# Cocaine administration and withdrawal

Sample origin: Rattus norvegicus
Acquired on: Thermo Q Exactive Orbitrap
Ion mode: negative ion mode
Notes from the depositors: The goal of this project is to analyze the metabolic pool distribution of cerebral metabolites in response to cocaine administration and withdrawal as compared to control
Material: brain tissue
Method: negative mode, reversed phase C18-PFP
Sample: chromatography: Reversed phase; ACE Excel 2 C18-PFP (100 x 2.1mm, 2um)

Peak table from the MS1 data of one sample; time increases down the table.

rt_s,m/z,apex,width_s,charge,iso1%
99,356.2,5.8e3,3,1,24
99,436.3,1.5e4,2,-,-
99,590.0,1.4e4,3,-,-
99,542.2,1.4e4,2,-,-
99,677.3,9.3e3,2,1,43
99,445.2,7.3e3,2,-,-
99,245.1,7.2e3,2,-,-
99,162.1,5.9e3,3,-,-
99,325.1,5.8e3,1,-,-
100,291.2,1.7e4,2,1,16
100,636.1,6.6e3,2,1,59
100,386.2,5.8e3,2,-,-
100,316.1,1.5e4,2,-,-
100,650.2,7.5e3,2,1,42
100,442.1,6.3e3,3,-,-
101,210.0,3.8e4,2,1,15
101,437.3,3.5e4,2,1,28
101,164.0,2.2e4,2,-,-
101,192.1,1.7e4,2,-,-
101,485.0,1.1e4,2,-,-
101,464.2,6.8e3,2,1,36
101,317.2,5.6e3,2,-,-
101,242.0,1.7e4,1,-,-
101,544.1,9.7e3,2,-,-
101,137.0,8.9e3,3,-,-
101,418.2,5.6e3,3,-,-
101,240.1,5.5e3,6,-,-
102,266.1,2.1e4,2,-,-
102,475.2,1.9e4,2,-,-
102,269.1,8.7e3,2,-,-
102,520.1,7.0e3,2,-,-
102,250.1,4.2e4,2,-,-
102,400.2,3.6e4,2,1,22
102,259.1,2.4e4,2,-,-
102,395.1,2.0e4,2,-,-
102,635.3,1.5e4,3,-,-
102,346.1,9.6e3,3,1,37
102,350.3,6.5e3,2,-,-
103,160.0,3.1e4,2,-,-
103,488.1,1.9e4,4,1,39
103,227.1,9.3e3,2,-,-
103,176.0,2.1e4,8,-,-
103,314.2,2.1e4,3,1,21
103,229.2,1.2e4,2,-,-
103,761.2,1.0e4,2,1,34
103,643.0,8.3e3,3,-,-
103,740.1,7.7e3,2,1,53
103,207.0,6.8e3,2,-,-
103,858.0,6.0e3,2,1,56
103,328.1,5.8e3,2,-,-
104,331.1,1.6e4,2,1,20
104,477.1,1.5e4,3,1,40
104,608.0,1.0e4,1,1,50
104,242.1,9.7e3,2,-,-
104,739.2,8.9e3,3,-,-
104,244.1,7.8e3,2,-,-
104,467.0,7.2e3,3,-,-
104,194.1,2.9e4,2,1,14
104,257.1,1.8e4,3,-,-
104,496.0,1.7e4,2,1,37
104,854.2,1.3e4,3,1,39
104,125.1,6.7e3,2,-,-
104,263.1,6.6e3,2,-,-
104,521.2,6.0e3,4,-,-
104,495.2,5.8e3,3,-,-
105,258.2,3.0e4,2,-,-
105,281.2,9.3e3,3,-,-
105,447.3,8.7e3,2,1,26
105,454.2,5.7e3,3,1,35
105,400.2,3.3e4,2,-,-
105,288.0,2.3e4,2,-,-
105,336.2,7.1e3,3,1,33
105,498.3,6.8e3,3,-,-
105,221.1,5.8e3,2,-,-
105,410.2,2.9e4,2,-,-
105,256.2,1.6e4,4,-,-
105,469.3,9.9e3,2,-,-
105,384.2,8.3e3,2,-,-
106,383.2,1.9e4,2,-,-
106,692.1,9.7e3,4,1,62
106,559.1,5.6e3,3,-,-
106,547.0,1.1e4,2,1,37
106,782.3,7.3e3,5,1,55
106,683.9,6.8e3,2,1,54
107,535.1,3.1e4,2,1,24
107,694.0,1.5e4,3,1,25
107,557.2,9.1e3,2,1,33
107,365.1,8.1e3,2,-,-
107,620.1,7.1e3,3,-,-
107,313.1,4.0e4,2,1,18
107,499.2,2.5e4,2,-,-
107,220.1,8.7e3,4,-,-
107,541.9,8.2e3,2,-,-
107,560.0,6.1e3,3,1,54
108,458.2,1.6e4,3,1,26
108,206.0,1.6e4,2,-,-
108,352.1,5.9e3,3,-,-
108,684.2,1.6e4,2,1,37
108,442.2,1.3e4,2,-,-
108,661.2,1.2e4,3,1,53
108,323.1,9.9e3,2,1,33
108,466.9,8.8e3,2,-,-
108,200.1,7.4e3,3,-,-
108,311.1,6.2e3,2,-,-
108,604.1,6.0e3,3,1,47
109,976.9,1.1e4,2,1,57
109,761.1,7.1e3,3,-,-
109,551.1,6.9e3,3,-,-
109,979.0,6.9e3,3,1,37
109,751.2,6.1e3,2,-,-
109,616.3,5.6e3,3,-,-
109,607.2,3.1e4,2,1,32
109,395.1,3.1e4,2,-,-
109,190.1,2.9e4,2,1,21
109,130.1,2.4e4,2,-,-
109,900.1,2.2e4,2,1,56
109,609.3,2.1e4,2,1,27
109,593.3,1.4e4,2,1,41
109,390.1,1.3e4,3,1,28
109,522.2,9.2e3,3,-,-
109,781.0,8.2e3,3,1,56
109,531.2,6.5e3,4,-,-
109,899.0,6.4e3,2,-,-
109,638.2,5.9e3,3,-,-
109,524.3,5.8e3,7,1,44
109,732.1,5.5e3,3,1,46
109,232.3,5.5e3,1,-,-
109,922.1,5.5e3,4,-,-
110,281.1,3.1e4,2,1,15
110,396.2,1.4e4,2,-,-
110,397.1,6.7e3,3,1,41
110,525.6,1.8e4,1,-,-
110,721.1,6.6e3,4,1,36
111,153.1,2.1e4,2,-,-
111,759.7,1.1e4,2,1,50
111,489.0,1.0e4,2,-,-
111,213.2,6.4e3,2,-,-
111,374.2,6.0e3,4,-,-
111,240.1,8.7e3,2,-,-
111,443.2,8.3e3,2,-,-
111,187.1,6.3e3,2,-,-
112,541.2,2.1e4,2,1,32
112,436.2,1.9e4,2,-,-
112,386.2,1.3e4,2,-,-
112,270.0,1.1e4,2,-,-
112,341.1,8.3e3,2,-,-
112,552.1,6.0e3,8,-,-
112,304.1,8.4e3,2,-,-
113,352.1,3.7e4,2,1,28
113,272.0,3.5e4,2,-,-
113,319.2,7.7e3,3,-,-
113,377.1,7.5e3,3,-,-
113,175.4,6.4e3,3,-,-
113,530.3,5.8e3,10,-,-
113,192.1,5.7e3,1,-,-
113,710.3,7.7e3,2,1,32
114,356.0,1.8e4,2,-,-
114,488.1,1.0e4,2,-,-
114,194.1,5.7e3,2,-,-
114,998.8,2.6e4,2,1,49
114,521.2,1.7e4,3,1,49
114,241.0,1.2e4,2,-,-
114,953.0,1.0e4,4,1,42
114,125.0,9.7e3,2,-,-
114,523.2,7.3e3,2,-,-
115,331.1,1.6e4,2,-,-
115,526.2,1.6e4,2,1,28
115,332.2,1.0e4,3,-,-
115,337.1,7.2e3,2,-,-
115,858.4,1.0e4,3,1,44
115,859.1,8.8e3,4,-,-
115,746.2,7.5e3,4,1,59
116,249.1,2.9e4,2,1,14
116,215.2,2.8e4,2,-,-
116,315.2,1.3e4,2,-,-
116,358.2,1.2e4,2,-,-
116,231.2,1.0e4,2,1,25
116,596.4,1.0e4,4,1,29
116,364.2,9.3e3,2,-,-
116,415.3,8.7e3,3,-,-
116,318.1,7.8e3,3,-,-
116,719.2,6.6e3,4,-,-
116,556.4,6.4e3,4,-,-
116,702.1,6.4e3,1,1,63
116,360.2,6.1e3,2,-,-
116,609.3,6.0e3,7,1,53
116,268.2,5.5e3,3,-,-
116,345.1,2.8e4,2,1,29
116,715.4,2.5e4,2,1,53
116,240.1,2.3e4,2,-,-
116,367.3,1.7e4,2,-,-
116,540.5,1.6e4,2,1,38
116,187.1,1.4e4,2,-,-
116,298.2,1.1e4,3,-,-
116,940.2,1.1e4,3,1,42
116,560.3,1.1e4,4,1,56
116,154.1,8.8e3,3,-,-
116,724.8,8.8e3,2,-,-
116,592.2,8.2e3,2,-,-
116,714.1,6.4e3,4,-,-
116,299.2,5.8e3,2,-,-
116,506.2,5.7e3,3,1,36
116,549.2,2.4e4,2,1,32
116,314.2,1.5e4,2,-,-
116,385.3,1.0e4,2,-,-
116,234.1,8.2e3,3,-,-
116,563.3,7.8e3,3,-,-
116,170.3,7.8e3,2,-,-
116,572.3,7.5e3,1,-,-
116,732.3,6.9e3,3,1,47
116,210.1,6.7e3,1,1,23
116,564.2,6.4e3,2,-,-
116,259.1,5.9e3,4,-,-
116,228.1,5.5e3,1,-,-
117,375.3,6.3e3,2,-,-
117,738.2,6.1e3,4,-,-
117,546.2,5.7e3,3,-,-
117,293.1,4.0e4,2,1,11
117,356.2,2.1e4,2,1,31
117,516.2,1.3e4,2,-,-
117,308.2,1.3e4,3,-,-
117,322.1,1.2e4,1,-,-
117,535.4,7.7e3,3,-,-
117,300.1,6.9e3,3,-,-
117,691.2,6.9e3,4,-,-
117,513.2,6.7e3,2,1,39
117,473.3,6.5e3,5,-,-
117,803.9,6.5e3,3,1,49
117,417.2,5.9e3,3,1,43
118,675.3,1.4e4,2,1,58
118,861.7,1.4e4,2,-,-
118,351.1,1.3e4,2,-,-
118,683.1,1.1e4,2,1,36
118,194.1,1.1e4,2,-,-
118,536.2,8.3e3,3,-,-
118,147.0,8.3e3,2,-,-
118,335.2,8.1e3,2,1,32
118,725.2,7.4e3,1,-,-
118,544.3,6.1e3,3,1,49
118,459.3,6.1e3,3,-,-
118,355.2,5.5e3,4,-,-
118,402.2,8.5e3,2,1,31
118,574.1,8.0e3,2,-,-
118,401.3,7.0e3,2,-,-
119,387.1,2.2e4,2,1,24
119,632.2,1.0e4,2,1,48
119,409.2,6.8e3,3,-,-
119,801.6,5.5e3,3,-,-
119,467.2,1.8e4,2,1,34
119,444.4,8.7e3,3,-,-
119,244.1,5.6e3,2,-,-
120,134.0,3.4e4,2,-,-
120,361.2,1.4e4,2,1,34
120,488.3,8.6e3,2,-,-
120,438.2,7.1e3,2,-,-
120,394.2,6.2e3,2,-,-
120,905.4,5.8e3,5,-,-
120,735.4,5.8e3,5,-,-
120,533.2,1.1e4,2,1,48
120,716.5,1.1e4,2,-,-
120,300.2,9.6e3,2,-,-
120,627.4,7.0e3,3,-,-
120,350.0,6.7e3,2,-,-
120,775.3,5.9e3,6,1,40
120,663.2,5.7e3,2,-,-
120,702.3,6.6e3,4,1,47
121,477.2,1.4e4,2,1,23
121,725.1,1.1e4,3,-,-
121,651.5,8.6e3,4,-,-
121,528.2,6.1e3,3,-,-
121,194.1,2.9e4,2,1,14
121,267.2,1.0e4,3,-,-
121,961.6,8.3e3,3,-,-
122,319.1,9.0e3,2,-,-
122,251.1,6.6e3,2,-,-
122,762.2,5.5e3,3,-,-
122,590.3,2.3e4,2,1,35
122,475.1,1.0e4,3,1,42
122,637.2,8.0e3,2,-,-
122,497.3,5.6e3,2,-,-
122,612.3,5.5e3,3,1,54
123,314.1,1.5e4,2,-,-
123,215.2,5.9e3,2,-,-
123,439.3,5.5e3,2,-,-
123,858.2,5.5e3,3,-,-
123,313.1,4.2e4,2,-,-
123,311.1,2.0e4,2,-,-
123,416.1,1.6e4,2,1,27
123,532.2,9.1e3,2,-,-
123,356.2,9.0e3,2,-,-
123,178.1,8.3e3,2,-,-
123,312.3,8.2e3,2,-,-
123,383.2,7.4e3,2,-,-
123,373.2,6.0e3,2,-,-
123,728.5,6.0e3,7,-,-
124,331.1,3.7e4,2,1,17
124,411.2,1.9e4,2,1,34
124,406.2,1.6e4,2,1,20
124,425.1,6.4e3,2,1,45
124,337.1,2.1e4,2,1,23
124,493.8,1.7e4,1,1,27
124,930.0,1.3e4,2,1,34
124,93.0,8.8e3,8,-,-
125,692.0,2.7e4,2,1,31
125,540.2,1.8e4,3,1,34
125,182.1,1.5e4,3,-,-
125,616.2,1.1e4,3,-,-
126,680.3,4.2e4,2,1,35
126,261.1,2.1e4,2,1,17
126,502.1,1.7e4,2,1,19
126,315.2,1.6e4,2,-,-
126,217.1,8.1e3,2,-,-
126,549.2,7.5e3,2,-,-
126,355.2,6.9e3,2,-,-
126,395.2,1.9e4,1,-,-
126,416.2,1.2e4,2,-,-
126,455.2,1.1e4,3,1,31
126,434.2,8.3e3,1,1,27
126,310.1,5.7e3,2,-,-
126,370.1,1.8e4,2,-,-
126,488.2,5.5e3,3,-,-
127,221.1,6.0e3,2,-,-
127,653.0,2.9e4,2,1,37
127,376.8,1.8e4,1,-,-
127,537.1,1.6e4,2,1,30
127,864.0,1.1e4,4,1,59
127,677.2,9.8e3,2,1,37
127,399.2,9.7e3,2,1,25
127,181.1,8.4e3,2,-,-
127,689.8,7.8e3,2,-,-
127,164.1,6.8e3,3,-,-
127,888.1,5.5e3,2,-,-
128,260.2,2.8e4,2,-,-
128,539.0,1.9e4,3,1,28
128,236.1,1.3e4,2,-,-
128,675.1,1.1e4,3,1,49
128,744.5,5.8e3,4,-,-
128,845.1,1.3e4,1,-,-
128,707.2,1.2e4,2,1,29
128,720.1,9.6e3,3,-,-
129,568.9,2.1e4,1,1,16
129,544.9,1.9e4,2,-,-
129,288.2,1.3e4,3,1,32
129,617.2,7.3e3,3,-,-
129,993.8,6.7e3,3,1,67
129,527.2,5.7e3,2,-,-
129,897.1,5.5e3,2,-,-
129,644.9,3.4e4,2,1,35
129,735.2,3.0e4,2,1,34
129,737.3,1.3e4,3,1,62
129,387.1,1.2e4,3,-,-
129,378.2,1.1e4,3,-,-
129,970.1,8.9e3,3,-,-
129,874.2,8.8e3,1,-,-
129,906.0,7.1e3,2,-,-
130,743.9,2.6e4,3,1,41
130,792.1,1.6e4,3,-,-
130,682.4,1.5e4,3,-,-
130,392.1,1.3e4,2,-,-
130,598.0,9.1e3,2,1,56
130,959.9,7.8e3,3,-,-
130,394.2,7.1e3,2,-,-
130,673.1,6.9e3,3,-,-
130,393.2,6.1e3,2,-,-
130,589.3,5.7e3,5,-,-
130,153.1,4.3e4,2,1,7
130,752.0,3.9e4,3,1,42
130,796.0,2.5e4,2,1,67
130,454.1,1.4e4,2,-,-
130,640.1,1.3e4,2,-,-
130,608.2,1.1e4,2,1,53
130,760.9,1.1e4,2,-,-
130,692.2,1.0e4,3,1,47
130,587.3,9.5e3,2,-,-
130,717.3,9.2e3,4,-,-
130,922.0,8.3e3,3,-,-
130,883.2,8.1e3,4,1,73
130,810.8,7.8e3,3,-,-
130,342.3,7.0e3,4,-,-
130,799.0,6.3e3,2,-,-
130,710.1,5.8e3,5,-,-
130,834.2,5.6e3,4,-,-
130,859.2,4.2e4,1,1,42
130,315.1,3.5e4,2,-,-
130,275.2,2.9e4,2,-,-
130,727.0,2.5e4,2,1,36
130,650.5,2.2e4,2,-,-
130,253.2,2.1e4,2,-,-
130,524.2,2.0e4,2,1,46
130,396.2,1.5e4,2,-,-
130,335.2,1.5e4,2,1,27
130,474.2,1.5e4,2,-,-
130,658.1,1.0e4,2,-,-
130,626.1,9.1e3,2,-,-
130,398.1,8.6e3,2,-,-
130,588.1,7.2e3,3,-,-
130,278.3,7.2e3,2,-,-
130,730.0,6.8e3,3,-,-
130,811.4,5.7e3,6,-,-
131,625.6,1.8e4,3,-,-
